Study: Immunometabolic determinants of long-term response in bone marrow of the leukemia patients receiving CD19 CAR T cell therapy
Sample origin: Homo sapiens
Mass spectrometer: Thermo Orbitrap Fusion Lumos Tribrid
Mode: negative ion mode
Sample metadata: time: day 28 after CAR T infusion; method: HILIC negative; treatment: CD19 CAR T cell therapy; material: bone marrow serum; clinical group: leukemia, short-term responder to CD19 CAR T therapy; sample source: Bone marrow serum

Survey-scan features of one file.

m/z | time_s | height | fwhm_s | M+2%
568.3626 | 73 | 3.9e5 | 4 | -
528.3099 | 73 | 3.1e5 | 4 | 39
509.3446 | 73 | 2.7e5 | 5 | -
217.0423 | 73 | 2.6e5 | 7 | -
552.3316 | 73 | 2.5e5 | 2 | -
526.2940 | 73 | 2.3e5 | 2 | -
626.3477 | 73 | 2.1e5 | 5 | -
402.0767 | 73 | 1.8e5 | 5 | -
494.3254 | 73 | 1.4e5 | 3 | -
581.3217 | 73 | 1.4e5 | 2 | -
113.0972 | 73 | 1.3e5 | 3 | -
464.3149 | 73 | 1.3e5 | 3 | -
117.0557 | 73 | 9.7e4 | 12 | -
183.0492 | 73 | 9.7e4 | 5 | -
186.1217 | 73 | 9.4e4 | 5 | -
225.1134 | 73 | 7.8e4 | 3 | -
478.2943 | 73 | 5.4e5 | 3 | -
500.2787 | 73 | 5.1e5 | 3 | -
224.0620 | 73 | 5.1e5 | 5 | -
248.0800 | 73 | 3.6e5 | 4 | -
329.1178 | 73 | 1.9e5 | 4 | -
195.0663 | 73 | 8.0e4 | 7 | -
170.0156 | 73 | 7.3e4 | 4 | -
242.0129 | 74 | 6.9e5 | 6 | -
233.0125 | 74 | 2.0e5 | 7 | -
165.0193 | 74 | 1.7e5 | 7 | -
266.0177 | 74 | 1.4e5 | 2 | -
84.9511 | 74 | 1.4e5 | 4 | -
166.0146 | 74 | 1.0e5 | 7 | -
175.0248 | 74 | 9.7e4 | 4 | -
171.0663 | 74 | 9.3e4 | 9 | -
136.9913 | 74 | 8.9e4 | 3 | -
295.2279 | 74 | 9.7e5 | 6 | -
82.9541 | 74 | 3.7e5 | 3 | -
285.2434 | 74 | 3.6e5 | 3 | -
233.1547 | 74 | 3.1e5 | 83 | -
169.1234 | 74 | 1.8e5 | 7 | -
72.9931 | 74 | 8.3e4 | 10 | -
179.0382 | 75 | 3.9e5 | 10 | -
313.1196 | 75 | 2.9e5 | 23 | -
197.1547 | 75 | 2.8e5 | 3 | -
208.9761 | 75 | 2.2e5 | 6 | -
269.0124 | 75 | 2.0e5 | 20 | -
96.9601 | 75 | 1.7e5 | 14 | -
258.0077 | 75 | 1.3e5 | 5 | -
160.9115 | 75 | 1.2e5 | 74 | -
243.9921 | 75 | 1.2e5 | 11 | -
288.0041 | 75 | 1.1e5 | 5 | -
255.2402 | 75 | 9.7e4 | 11 | -
121.0444 | 75 | 8.5e4 | 13 | -
394.0141 | 75 | 8.3e4 | 3 | -
377.2006 | 75 | 4.2e5 | 3 | -
289.9924 | 75 | 4.0e5 | 220 | -
235.1214 | 75 | 3.1e5 | 15 | -
349.0600 | 75 | 2.0e5 | 7 | -
285.2706 | 75 | 2.0e5 | 17 | -
285.2072 | 75 | 1.9e5 | 3 | -
251.0958 | 75 | 9.9e4 | 2 | -
377.2365 | 75 | 9.8e4 | 3 | -
561.4882 | 76 | 5.9e5 | 5 | -
163.0765 | 76 | 5.8e5 | 18 | -
352.2131 | 76 | 2.4e5 | 15 | -
228.9808 | 76 | 1.2e5 | 14 | -
246.0078 | 76 | 1.2e5 | 6 | -
167.1078 | 76 | 1.2e5 | 10 | -
622.4689 | 76 | 1.1e5 | 2 | -
309.1725 | 76 | 9.2e4 | 4 | -
263.9400 | 76 | 7.4e4 | 6 | -
186.1137 | 76 | 7.4e4 | 12 | -
533.4577 | 77 | 3.8e5 | 4 | -
113.9889 | 77 | 3.5e5 | 261 | -
179.0574 | 77 | 1.3e5 | 11 | -
122.0328 | 77 | 1.3e5 | 5 | -
257.2121 | 77 | 1.2e5 | 3 | -
371.1899 | 77 | 6.3e5 | 3 | -
254.9969 | 77 | 6.1e5 | 6 | -
531.4421 | 77 | 5.9e5 | 4 | -
411.3485 | 77 | 5.9e5 | 5 | -
155.0615 | 77 | 4.8e5 | 9 | -
195.1390 | 77 | 4.7e5 | 4 | -
505.4266 | 77 | 3.9e5 | 5 | -
620.4541 | 77 | 2.8e5 | 4 | -
174.0322 | 77 | 2.2e5 | 8 | -
453.3951 | 77 | 2.2e5 | 3 | -
497.3853 | 77 | 2.0e5 | 5 | -
126.9050 | 77 | 2.0e5 | 9 | -
479.4107 | 77 | 1.8e5 | 5 | -
229.1082 | 77 | 1.7e5 | 5 | -
138.0196 | 77 | 1.7e5 | 244 | -
218.9969 | 78 | 1.2e6 | 4 | -
213.1132 | 78 | 9.7e5 | 3 | -
503.4109 | 78 | 9.5e5 | 5 | -
477.3952 | 78 | 6.0e5 | 5 | -
239.0926 | 78 | 4.7e5 | 4 | -
158.9757 | 78 | 4.1e5 | 5 | -
285.1244 | 78 | 3.6e5 | 3 | -
173.9810 | 78 | 3.6e5 | 6 | -
515.4109 | 78 | 3.4e5 | 3 | -
253.9891 | 78 | 2.4e5 | 6 | -
638.4648 | 78 | 2.2e5 | 6 | -
160.9374 | 78 | 2.1e5 | 14 | -
248.9733 | 78 | 1.9e5 | 32 | -
439.3800 | 78 | 1.8e5 | 3 | -
239.0751 | 78 | 1.5e5 | 4 | -
640.4803 | 78 | 1.5e5 | 5 | -
158.9450 | 78 | 1.2e5 | 5 | -
299.1491 | 78 | 1.0e5 | 5 | -
313.1753 | 78 | 9.3e4 | 5 | -
158.9429 | 78 | 8.6e4 | 4 | -
501.3954 | 78 | 1.1e6 | 6 | -
529.4266 | 78 | 8.2e5 | 4 | -
451.3796 | 78 | 7.3e5 | 3 | -
357.1921 | 78 | 6.0e5 | 3 | -
124.1219 | 78 | 5.6e5 | 252 | -
527.4107 | 78 | 2.1e5 | 4 | -
424.1982 | 78 | 1.8e5 | 5 | -
191.0133 | 78 | 1.6e5 | 3 | -
158.9118 | 78 | 1.6e5 | 19 | -
512.3595 | 78 | 1.5e5 | 3 | -
158.9923 | 78 | 1.4e5 | 6 | -
563.4684 | 78 | 1.3e5 | 3 | -
287.0032 | 78 | 1.1e5 | 11 | -
549.4530 | 79 | 1.1e6 | 7 | -
551.4684 | 79 | 7.1e5 | 5 | -
341.1969 | 79 | 6.9e5 | 5 | -
499.3797 | 79 | 5.6e5 | 4 | -
437.3641 | 79 | 4.2e5 | 5 | -
459.3485 | 79 | 3.9e5 | 5 | -
199.0071 | 79 | 3.2e5 | 6 | -
463.3799 | 79 | 2.3e5 | 6 | -
225.1133 | 79 | 2.2e5 | 3 | -
452.3468 | 79 | 2.1e5 | 6 | -
383.3170 | 79 | 1.2e5 | 3 | -
245.0671 | 79 | 1.2e5 | 6 | -
193.0506 | 79 | 9.2e4 | 7 | -
241.1446 | 79 | 8.7e4 | 6 | -
475.3795 | 79 | 1.0e6 | 5 | -
435.3484 | 79 | 9.5e5 | 5 | -
461.3642 | 79 | 7.3e5 | 3 | -
547.4372 | 79 | 6.3e5 | 6 | -
424.1243 | 79 | 5.5e5 | 5 | -
571.4374 | 79 | 4.4e5 | 5 | -
182.9886 | 79 | 3.6e5 | 68 | -
469.3537 | 79 | 3.2e5 | 4 | -
397.3325 | 79 | 3.0e5 | 5 | -
409.3327 | 79 | 2.9e5 | 8 | -
319.2304 | 79 | 2.0e5 | 13 | -
173.0720 | 79 | 1.6e5 | 16 | -
104.0100 | 79 | 1.3e5 | 9 | -
239.0855 | 79 | 1.1e5 | 3 | -
255.1602 | 79 | 1.1e5 | 3 | -
431.3171 | 80 | 1.1e6 | 3 | -
579.4991 | 80 | 9.0e5 | 5 | -
569.4782 | 80 | 7.2e5 | 4 | -
545.4217 | 80 | 6.7e5 | 4 | -
523.4368 | 80 | 6.7e5 | 8 | -
405.3014 | 80 | 5.5e5 | 6 | -
471.3482 | 80 | 4.5e5 | 5 | -
395.3169 | 80 | 3.8e5 | 5 | -
581.5145 | 80 | 2.3e5 | 3 | -
481.3900 | 80 | 2.1e5 | 6 | -
494.1664 | 80 | 1.2e5 | 3 | -
413.2009 | 81 | 1.2e6 | 4 | -
417.3015 | 81 | 1.0e6 | 3 | -
515.3745 | 81 | 9.1e5 | 4 | -
397.1692 | 81 | 6.2e5 | 3 | -
508.3282 | 81 | 5.2e5 | 3 | -
403.3586 | 81 | 4.8e5 | 3 | -
407.3171 | 81 | 4.4e5 | 4 | -
425.3279 | 81 | 4.2e5 | 7 | -
305.2156 | 81 | 4.1e5 | 12 | -
589.4480 | 81 | 4.0e5 | 8 | -
581.4794 | 81 | 3.9e5 | 4 | -
479.3744 | 81 | 3.5e5 | 4 | -
289.9991 | 81 | 3.4e5 | 28 | -
427.0988 | 81 | 3.3e5 | 6 | -
510.3441 | 81 | 2.7e5 | 5 | -
553.4834 | 81 | 2.6e5 | 3 | -
413.3277 | 81 | 2.4e5 | 3 | -
207.0121 | 81 | 1.7e5 | 2 | -
347.2957 | 81 | 1.6e5 | 5 | -
250.1449 | 81 | 1.5e5 | 34 | -
617.4781 | 81 | 1.1e5 | 3 | -
375.2027 | 81 | 1.1e5 | 3 | -
393.3013 | 81 | 1.0e6 | 4 | -
249.0075 | 81 | 9.5e5 | 4 | -
453.3591 | 81 | 8.5e5 | 4 | -
110.9758 | 81 | 8.4e5 | 5 | -
451.3434 | 81 | 7.6e5 | 6 | -
331.1764 | 81 | 5.2e5 | 2 | -
388.2533 | 81 | 3.9e5 | 2 | -
291.1998 | 81 | 3.7e5 | 13 | -
277.1835 | 81 | 3.1e5 | 14 | -
531.3709 | 81 | 3.0e5 | 7 | -
477.3589 | 81 | 2.1e5 | 5 | -
454.2816 | 81 | 2.0e5 | 4 | -
475.3435 | 81 | 1.9e5 | 4 | -
290.0340 | 81 | 1.6e5 | 5 | -
381.3013 | 81 | 1.6e5 | 4 | -
255.1966 | 81 | 1.3e5 | 17 | -
587.4330 | 81 | 1.3e5 | 3 | -
513.3599 | 81 | 1.2e5 | 5 | -
658.4910 | 82 | 1.2e6 | 6 | -
461.3279 | 82 | 1.0e6 | 6 | -
565.4477 | 82 | 8.9e5 | 5 | -
435.3120 | 82 | 8.9e5 | 6 | -
656.4757 | 82 | 8.2e5 | 5 | -
449.3277 | 82 | 4.8e5 | 6 | -
530.3703 | 82 | 4.7e5 | 4 | -
429.3015 | 82 | 4.1e5 | 3 | -
411.3121 | 82 | 3.7e5 | 7 | -
554.3704 | 82 | 3.2e5 | 3 | -
654.4600 | 82 | 2.5e5 | 3 | -
487.3430 | 82 | 2.4e5 | 7 | -
500.3233 | 82 | 2.3e5 | 3 | -
525.4522 | 82 | 2.3e5 | 3 | -
403.2857 | 82 | 2.3e5 | 7 | -
423.3121 | 82 | 2.2e5 | 7 | -
369.3012 | 82 | 2.0e5 | 8 | -
207.1390 | 82 | 1.9e5 | 19 | -
636.4494 | 82 | 1.8e5 | 6 | -
347.2595 | 82 | 1.7e5 | 4 | -
387.2541 | 82 | 1.7e5 | 12 | -
447.3118 | 82 | 1.3e5 | 6 | -
174.9341 | 82 | 1.2e5 | 12 | -
479.3382 | 82 | 5.4e5 | 7 | -
220.1469 | 82 | 5.1e5 | 5 | -
526.3390 | 82 | 3.4e5 | 4 | -
630.4599 | 82 | 2.7e5 | 4 | -
355.2856 | 82 | 2.4e5 | 5 | -
582.4022 | 82 | 2.2e5 | 5 | -
459.3119 | 82 | 2.0e5 | 6 | -
584.4176 | 82 | 1.7e5 | 6 | -
407.1691 | 82 | 1.5e5 | 3 | -
230.0130 | 82 | 1.5e5 | 5 | -
356.1716 | 83 | 1.3e6 | 3 | -
513.4157 | 83 | 5.0e5 | 3 | -
528.3547 | 83 | 4.1e5 | 6 | -
469.3895 | 83 | 3.8e5 | 3 | -
247.0030 | 83 | 3.8e5 | 5 | -
327.2543 | 83 | 3.6e5 | 5 | -
409.2963 | 83 | 3.5e5 | 6 | -
574.3967 | 83 | 3.4e5 | 2 | -
580.3866 | 83 | 2.8e5 | 2 | -
321.2437 | 83 | 2.8e5 | 5 | -
563.4321 | 83 | 2.4e5 | 6 | -
556.3858 | 83 | 2.0e5 | 6 | -
310.1744 | 83 | 1.7e5 | 5 | -
364.2577 | 83 | 1.5e5 | 7 | -
524.3233 | 83 | 1.3e5 | 2 | -
509.3851 | 83 | 1.1e6 | 5 | -
341.2698 | 83 | 1.1e6 | 3 | -
204.9811 | 83 | 9.2e5 | 3 | -
600.4129 | 83 | 8.1e5 | 3 | -
257.0125 | 83 | 5.9e5 | 3 | -
602.4283 | 83 | 5.0e5 | 7 | -
611.4897 | 83 | 4.4e5 | 3 | -
533.3852 | 83 | 4.2e5 | 8 | -
375.2906 | 83 | 3.4e5 | 3 | -
609.4743 | 83 | 3.0e5 | 6 | -
367.2855 | 83 | 2.7e5 | 6 | -
429.1954 | 83 | 2.5e5 | 3 | -
100.0040 | 83 | 2.1e5 | 11 | -
415.2859 | 83 | 1.8e5 | 5 | -
502.3392 | 83 | 1.7e5 | 6 | -
607.4591 | 83 | 1.7e5 | 7 | -
546.3651 | 83 | 1.6e5 | 5 | -
234.9918 | 83 | 1.3e5 | 3 | -
465.3221 | 83 | 1.3e5 | 5 | -
206.1550 | 83 | 1.1e5 | 67 | -
415.2165 | 84 | 1.2e6 | 5 | -
277.1445 | 84 | 1.1e6 | 3 | -
315.2542 | 84 | 9.9e5 | 3 | -
115.0037 | 84 | 8.1e5 | 9 | -
93.0346 | 84 | 6.2e5 | 3 | -
455.2478 | 84 | 5.1e5 | 4 | -
507.3694 | 84 | 5.0e5 | 5 | -
178.2958 | 84 | 4.0e5 | 11 | -
209.1547 | 84 | 3.4e5 | 3 | -
239.0753 | 84 | 3.2e5 | 3 | -
222.9918 | 84 | 2.5e5 | 4 | -
552.3548 | 84 | 2.3e5 | 3 | -
477.3226 | 84 | 2.2e5 | 6 | -
467.3377 | 84 | 2.0e5 | 7 | -
399.1851 | 84 | 1.8e5 | 6 | -
553.4115 | 84 | 1.8e5 | 6 | -
193.0506 | 84 | 1.6e5 | 6 | -
383.2805 | 84 | 1.3e5 | 4 | -
549.3814 | 84 | 1.1e5 | 3 | -
288.0041 | 84 | 9.7e4 | 6 | -
299.2592 | 84 | 1.1e6 | 3 | -
269.2122 | 84 | 1.0e6 | 3 | -
393.0111 | 84 | 1.0e6 | 6 | -
309.1711 | 84 | 1.0e6 | 5 | -
485.3851 | 84 | 9.8e5 | 3 | -
353.2699 | 84 | 9.7e5 | 4 | -
535.4008 | 84 | 9.5e5 | 8 | -
325.2386 | 84 | 8.8e5 | 5 | -
295.2279 | 84 | 7.0e5 | 3 | -
253.1446 | 84 | 6.8e5 | 3 | -
363.2542 | 84 | 6.3e5 | 7 | -
209.0818 | 84 | 5.1e5 | 2 | -
379.2856 | 84 | 4.6e5 | 6 | -
407.2807 | 84 | 4.2e5 | 5 | -
505.3540 | 84 | 2.6e5 | 7 | -
203.9971 | 84 | 1.9e5 | 21 | -
455.3382 | 84 | 1.7e5 | 12 | -
178.9937 | 84 | 1.5e5 | 65 | -
551.3957 | 84 | 1.4e5 | 7 | -
71.0138 | 84 | 1.4e5 | 5 | -
421.2965 | 84 | 1.3e5 | 5 | -
544.3493 | 84 | 1.2e5 | 6 | -
503.3384 | 84 | 1.1e5 | 3 | -
441.3589 | 85 | 1.0e6 | 3 | -
481.3538 | 85 | 1.0e6 | 4 | -
337.2386 | 85 | 1.0e6 | 3 | -
138.0560 | 85 | 8.6e5 | 3 | -
267.1966 | 85 | 8.3e5 | 2 | -
323.2229 | 85 | 7.4e5 | 4 | -
377.2699 | 85 | 6.9e5 | 4 | -
349.2386 | 85 | 6.2e5 | 4 | -
299.2228 | 85 | 3.8e5 | 5 | -
185.0819 | 85 | 3.0e5 | 3 | -
217.0618 | 85 | 2.6e5 | 14 | -
361.2385 | 85 | 2.4e5 | 8 | -
227.1653 | 85 | 2.4e5 | 3 | -
172.1060 | 85 | 2.3e5 | 4 | -
122.9757 | 85 | 2.0e5 | 12 | -
433.2963 | 85 | 1.9e5 | 7 | -
375.2542 | 85 | 1.8e5 | 7 | -
561.4158 | 85 | 1.2e5 | 9 | -
213.1496 | 86 | 1.1e6 | 6 | -
327.2178 | 86 | 1.0e6 | 2 | -
249.1133 | 86 | 8.7e5 | 2 | -
431.3171 | 86 | 8.2e5 | 3 | -
385.2386 | 86 | 6.9e5 | 2 | -
216.0335 | 86 | 6.6e5 | 3 | -
183.1026 | 86 | 6.3e5 | 3 | -
93.0094 | 86 | 5.9e5 | 2 | -
335.2229 | 86 | 4.7e5 | 7 | -
333.2070 | 86 | 4.5e5 | 4 | -
283.2279 | 86 | 3.7e5 | 2 | -
102.0098 | 86 | 3.6e5 | 3 | -
211.1339 | 86 | 3.4e5 | 5 | -
199.0976 | 86 | 3.1e5 | 4 | -
201.1496 | 86 | 3.1e5 | 2 | -
401.2006 | 86 | 2.1e5 | 5 | -
167.0349 | 86 | 2.1e5 | 4 | -
220.9762 | 86 | 2.0e5 | 9 | -
287.2228 | 86 | 2.0e5 | 3 | -
329.2337 | 86 | 2.0e5 | 2 | -
405.2651 | 86 | 1.9e5 | 4 | -
265.1809 | 86 | 1.8e5 | 5 | -
321.2074 | 86 | 1.7e5 | 17 | -
237.1497 | 86 | 1.7e5 | 4 | -
425.2009 | 86 | 1.5e5 | 5 | -
209.1183 | 86 | 1.3e5 | 4 | -
355.2492 | 86 | 1.3e5 | 3 | -
292.1918 | 86 | 1.3e5 | 19 | -
225.1132 | 86 | 1.2e5 | 3 | -
165.0409 | 86 | 1.0e5 | 21 | -
169.0407 | 86 | 9.8e4 | 6 | -
283.1088 | 86 | 8.9e5 | 3 | -
160.0404 | 86 | 5.4e5 | 3 | -
157.0506 | 86 | 2.6e5 | 7 | -
401.1164 | 86 | 2.5e5 | 7 | -
507.2239 | 86 | 1.1e5 | 2 | -
265.2172 | 86 | 9.0e4 | 6 | -
225.1860 | 86 | 8.4e4 | 6 | -
129.0194 | 87 | 4.6e5 | 11 | -
205.0354 | 87 | 1.7e5 | 3 | -
347.1714 | 87 | 7.8e4 | 13 | -
457.3540 | 87 | 3.7e5 | 6 | -
427.2162 | 87 | 1.2e5 | 5 | -
183.1390 | 87 | 1.1e5 | 6 | -
336.2265 | 87 | 9.6e4 | 4 | -
346.1123 | 88 | 5.9e5 | 3 | -
401.3429 | 88 | 6.6e4 | 4 | -
161.9136 | 88 | 8.5e5 | 7 | -
265.0748 | 88 | 2.4e5 | 4 | -
146.9659 | 89 | 1.1e6 | 7 | -
211.0976 | 89 | 5.3e5 | 4 | -
583.3372 | 89 | 2.8e5 | 8 | -
381.1381 | 89 | 1.1e5 | 5 | -
162.9138 | 89 | 1.1e5 | 5 | -
213.0438 | 89 | 1.0e5 | 3 | -
395.1534 | 89 | 8.2e4 | 4 | -
399.3271 | 89 | 2.9e5 | 6 | -
243.8993 | 89 | 7.2e4 | 3 | -
285.2071 | 90 | 8.8e5 | 7 | -
290.9688 | 90 | 4.8e5 | 20 | -
585.3529 | 90 | 2.7e5 | 9 | -
605.3224 | 90 | 8.9e4 | 6 | -
516.3182 | 90 | 8.5e4 | 4 | -
179.0574 | 91 | 5.3e5 | 3 | -
170.0155 | 91 | 4.4e5 | 3 | -
407.2443 | 91 | 1.6e5 | 3 | -
127.0765 | 91 | 6.6e4 | 8 | -
557.3213 | 91 | 9.0e5 | 8 | -
143.9914 | 91 | 1.2e5 | 11 | -
